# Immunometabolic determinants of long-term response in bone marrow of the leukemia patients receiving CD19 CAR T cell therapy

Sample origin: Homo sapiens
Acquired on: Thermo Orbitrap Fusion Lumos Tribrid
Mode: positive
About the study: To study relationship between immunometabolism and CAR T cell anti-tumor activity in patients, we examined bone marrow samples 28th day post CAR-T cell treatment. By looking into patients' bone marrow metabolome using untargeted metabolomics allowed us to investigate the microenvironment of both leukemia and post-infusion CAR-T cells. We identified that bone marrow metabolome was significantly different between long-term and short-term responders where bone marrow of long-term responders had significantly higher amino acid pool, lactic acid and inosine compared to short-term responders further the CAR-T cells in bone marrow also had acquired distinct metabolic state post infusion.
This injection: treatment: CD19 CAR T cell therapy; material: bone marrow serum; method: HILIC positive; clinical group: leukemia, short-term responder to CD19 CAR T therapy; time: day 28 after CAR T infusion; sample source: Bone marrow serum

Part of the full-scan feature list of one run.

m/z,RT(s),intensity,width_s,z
135.044,151,2.2e5,47,-
452.395,151,1.7e5,24,-
124.087,152,1.7e6,2,-
262.144,152,6.2e5,23,-
264.176,152,4.8e5,17,-
285.123,152,2.9e5,24,-
250.144,152,2.0e5,26,-
311.185,152,2.0e5,24,-
148.063,152,1.9e5,17,-
155.107,152,1.8e5,3,-
114.091,153,1.0e6,4,-
167.056,153,6.4e5,10,-
149.096,153,1.6e6,29,1
280.137,153,6.6e5,20,-
213.113,153,2.3e5,15,-
268.999,153,2.2e5,4,-
230.248,153,2.1e5,10,-
186.994,153,1.9e5,5,-
107.049,154,1.1e6,6,-
266.165,154,8.8e5,23,-
113.035,154,5.6e5,13,-
177.091,154,2.7e5,19,-
277.154,154,2.7e5,45,-
168.982,154,2.5e5,49,-
214.144,154,2.0e5,49,-
506.275,154,1.7e5,37,-
139.050,154,1.0e6,5,-
277.129,154,4.3e5,22,-
338.158,155,3.3e5,50,-
381.171,155,2.1e5,18,-
294.206,155,1.6e5,65,-
121.040,155,1.4e6,5,-
264.143,155,4.5e5,27,-
280.154,155,3.5e5,59,-
137.079,155,1.6e5,9,-
173.071,156,2.0e6,53,1
107.049,156,1.3e6,6,-
114.091,156,1.1e6,8,-
333.145,156,4.2e5,19,-
81.070,156,2.7e5,7,-
172.133,156,2.5e5,40,-
680.480,156,1.8e5,18,-
245.194,156,1.8e5,31,-
125.071,156,9.6e5,18,-
267.084,156,2.2e5,54,-
280.049,156,2.0e5,13,-
495.328,156,2.0e5,61,-
106.065,156,1.8e5,17,-
124.087,157,1.8e6,6,-
121.040,157,1.7e6,8,1
148.039,157,7.7e5,99,-
241.093,157,4.9e5,14,-
312.115,157,4.8e5,73,-
177.066,157,3.7e5,28,-
185.092,157,2.7e5,9,-
198.149,157,2.0e5,35,-
485.257,157,1.9e5,35,-
93.045,157,1.9e5,10,-
209.092,157,1.9e5,16,-
102.128,158,1.8e6,10,-
175.050,158,2.5e5,20,-
264.138,158,1.6e5,17,-
222.149,158,1.8e5,26,-
482.360,158,1.7e5,33,-
793.593,159,2.9e5,16,-
790.574,159,2.3e5,14,-
139.050,159,1.8e6,9,1
226.119,159,1.9e5,14,-
264.146,160,3.9e5,21,-
140.071,160,2.1e5,16,-
161.092,160,3.1e5,22,-
124.087,161,1.8e6,5,-
178.290,161,8.8e5,4,-
792.589,162,5.4e5,18,-
149.071,162,9.4e5,108,-
181.097,162,2.5e5,16,-
144.066,163,2.2e5,22,-
290.269,163,1.9e5,52,-
125.071,164,9.7e5,5,-
193.163,164,3.0e5,9,-
764.558,164,1.8e5,12,-
196.126,164,1.6e5,43,-
124.087,165,1.7e6,13,1
107.049,165,1.5e6,8,-
245.096,165,4.9e5,14,-
167.093,165,2.5e5,15,-
794.605,165,2.0e6,18,-
83.060,166,2.0e6,4,-
228.232,166,3.1e5,28,-
102.128,167,1.8e6,3,-
178.289,167,1.0e6,3,-
86.060,167,1.1e6,9,-
357.086,167,3.3e5,23,-
299.162,167,1.7e5,50,-
104.992,168,5.2e5,5,-
268.998,168,5.2e5,5,-
186.995,168,4.9e5,2,-
158.964,168,2.3e5,3,-
319.284,168,1.7e5,19,-
795.609,170,9.6e5,19,1
428.374,170,1.9e5,39,-
300.202,170,2.1e5,36,-
90.067,170,1.7e5,15,-
83.060,172,2.0e6,8,-
107.049,172,1.6e6,5,-
178.288,172,1.0e6,4,-
452.395,173,1.8e5,9,-
768.589,176,1.9e6,18,1
178.071,176,5.2e5,19,-
797.587,176,2.1e5,14,-
102.128,176,1.9e6,3,-
107.049,176,1.9e6,4,-
798.598,177,2.7e5,15,-
178.288,177,1.3e6,5,-
796.584,177,3.8e5,13,-
125.071,178,1.0e6,16,-
264.176,178,2.1e5,7,-
427.361,178,1.9e5,32,-
107.049,178,1.7e6,3,-
87.063,178,3.7e5,16,-
272.186,178,2.0e5,9,-
550.629,178,1.6e5,7,-
178.290,180,1.3e6,6,-
86.952,180,7.4e5,16,-
199.083,180,2.1e5,17,-
86.060,180,1.1e6,12,1
508.376,180,1.7e5,8,-
742.575,181,8.8e5,18,1
124.087,181,1.5e6,10,-
770.603,181,6.2e5,20,-
86.954,181,3.8e5,14,-
153.139,181,1.8e5,20,-
84.511,181,1.7e5,6,-
107.049,183,1.7e6,5,1
790.620,183,2.8e5,14,-
468.389,183,1.9e5,23,-
771.608,184,3.0e5,17,1
283.175,184,2.1e5,51,-
247.088,184,1.8e5,54,-
86.060,185,1.2e6,6,-
750.542,185,2.0e5,16,-
87.176,186,3.7e5,13,-
482.405,187,2.1e5,13,-
125.071,188,9.3e5,6,-
98.984,188,4.3e5,25,-
746.605,188,3.8e5,18,-
754.538,188,3.7e5,19,1
87.400,188,3.4e5,15,-
768.553,188,2.3e5,16,-
217.105,188,2.3e5,11,-
215.103,188,2.0e5,9,-
87.287,188,2.0e5,14,-
87.511,188,1.9e5,17,-
292.118,188,1.8e5,8,-
773.588,188,4.4e5,17,-
87.402,189,1.9e5,15,-
242.285,189,1.8e5,10,-
186.995,190,2.8e5,7,-
480.309,190,2.1e5,8,-
107.049,190,1.1e6,3,-
774.598,190,3.7e5,14,-
313.118,190,1.6e5,13,-
770.569,191,2.5e5,21,-
482.405,191,2.4e5,26,-
330.264,191,1.9e5,11,-
744.590,192,4.7e5,24,-
142.061,192,2.9e5,14,-
772.584,192,9.2e5,16,-
84.509,192,2.8e5,21,-
84.621,192,2.0e5,18,-
84.622,192,1.7e5,16,-
178.288,193,1.8e6,8,-
84.511,193,2.7e5,10,-
461.207,193,2.4e5,30,-
300.202,193,2.1e5,47,-
336.311,193,2.0e5,4,-
87.044,193,2.0e5,98,-
173.067,193,2.3e5,13,-
186.222,193,1.7e5,14,-
152.071,194,3.1e5,18,-
745.593,194,2.5e5,25,-
133.076,194,2.2e5,23,-
135.044,194,1.7e5,7,-
116.107,194,1.6e5,17,-
86.060,194,1.2e6,7,-
84.510,194,2.4e5,12,-
344.228,194,2.0e5,66,-
189.646,194,1.7e5,11,-
144.982,195,1.3e6,82,-
122.071,195,3.2e5,21,-
184.073,196,1.9e6,38,-
84.285,196,1.8e6,17,-
178.291,196,1.5e6,5,-
84.397,196,7.0e5,13,-
763.594,196,4.8e5,15,-
84.398,196,3.8e5,14,-
84.287,196,9.1e5,16,-
724.527,196,2.3e5,13,-
363.180,196,1.7e5,3,-
138.091,197,3.8e5,50,-
